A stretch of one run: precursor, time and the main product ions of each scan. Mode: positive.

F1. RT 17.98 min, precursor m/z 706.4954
495.278 100
551.341 34
439.214 27
383.150 5
495.190 5
607.406 5
495.151 3

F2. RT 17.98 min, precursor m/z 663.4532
495.265 100
439.203 50
383.140 15
551.328 13
327.077 3

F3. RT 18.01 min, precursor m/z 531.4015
191.104 100
209.115 14
253.104 3

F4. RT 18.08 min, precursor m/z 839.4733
620.300 100
619.294 19
560.282 18
634.318 17
839.480 10
633.306 10
559.266 7
369.023 7
547.270 7
605.283 7
575.297 7
774.558 6
100.027 4
102.954 3

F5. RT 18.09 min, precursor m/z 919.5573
581.244 100
641.266 54
640.258 17
605.244 17
563.232 14
609.240 13
613.270 8
595.261 7
553.249 6
623.252 5
567.230 4
599.253 4
580.232 4

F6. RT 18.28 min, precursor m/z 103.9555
62.929 100
60.081 37
58.065 7

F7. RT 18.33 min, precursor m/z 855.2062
787.534 100
855.206 99
519.293 51
509.308 28
262.253 18
495.178 8
281.933 8
626.056 8
181.191 7
142.971 6

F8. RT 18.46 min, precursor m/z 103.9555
62.929 100
60.081 36
58.065 7

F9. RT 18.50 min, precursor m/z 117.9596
58.065 100
59.073 60
76.933 10
59.930 5
94.943 4

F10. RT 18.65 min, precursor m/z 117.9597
58.065 100
59.073 62
76.933 10
94.943 5
59.930 4

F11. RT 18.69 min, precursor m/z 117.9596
58.065 100
59.073 59
76.933 11
59.930 6
94.943 5

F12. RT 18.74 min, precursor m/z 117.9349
58.065 100
59.073 62
76.933 17
59.930 8
94.943 7

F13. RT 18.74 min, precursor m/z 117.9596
58.065 100
59.073 61
76.933 15
59.930 7
94.943 6

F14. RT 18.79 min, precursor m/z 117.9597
58.065 100
59.073 61
76.933 18
59.930 10
94.944 8

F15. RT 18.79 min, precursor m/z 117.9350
58.065 100
59.073 62
76.933 21
59.930 9
94.943 8

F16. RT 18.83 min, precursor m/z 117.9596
58.065 100
59.073 62
76.933 19
59.930 9
94.943 8

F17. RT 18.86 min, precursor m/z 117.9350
58.065 100
59.073 63
76.933 21
59.930 10
94.943 10

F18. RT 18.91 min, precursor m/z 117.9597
58.065 100
59.073 61
76.933 21
59.930 10
94.944 9

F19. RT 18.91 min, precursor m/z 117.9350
58.065 100
59.073 64
76.933 21
59.930 11
94.944 10

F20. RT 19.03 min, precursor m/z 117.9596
58.065 100
59.073 62
76.933 17
59.930 8
94.943 7

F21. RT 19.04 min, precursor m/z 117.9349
58.065 100
59.073 62
76.933 18
59.930 8
94.943 7

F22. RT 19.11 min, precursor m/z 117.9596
58.065 100
59.073 64
76.933 16
59.930 8
94.944 7

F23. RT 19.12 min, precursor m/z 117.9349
58.065 100
59.073 62
76.933 17
59.930 8
94.943 7

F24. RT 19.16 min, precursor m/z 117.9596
58.065 100
59.073 61
76.933 14
59.930 7
94.944 6

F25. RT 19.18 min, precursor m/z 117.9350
58.065 100
59.073 63
76.933 16
59.930 8
94.944 6

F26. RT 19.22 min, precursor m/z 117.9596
58.065 100
59.073 62
76.933 13
59.930 7
94.943 5

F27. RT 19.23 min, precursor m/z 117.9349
58.065 100
59.073 61
76.933 14
59.930 7
94.943 7

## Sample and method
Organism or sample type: Piper
Mass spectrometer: Orbitrap ID-X
Preparation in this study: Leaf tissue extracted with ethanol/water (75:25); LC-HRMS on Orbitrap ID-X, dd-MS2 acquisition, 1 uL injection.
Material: leaf
Extract: ethanol/water 75:25
Method: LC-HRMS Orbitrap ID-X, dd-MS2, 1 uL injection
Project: Piper Plants LC-HRMS Screening
Tags: Piper, Plants, DDA Acquisition, Alkaloids
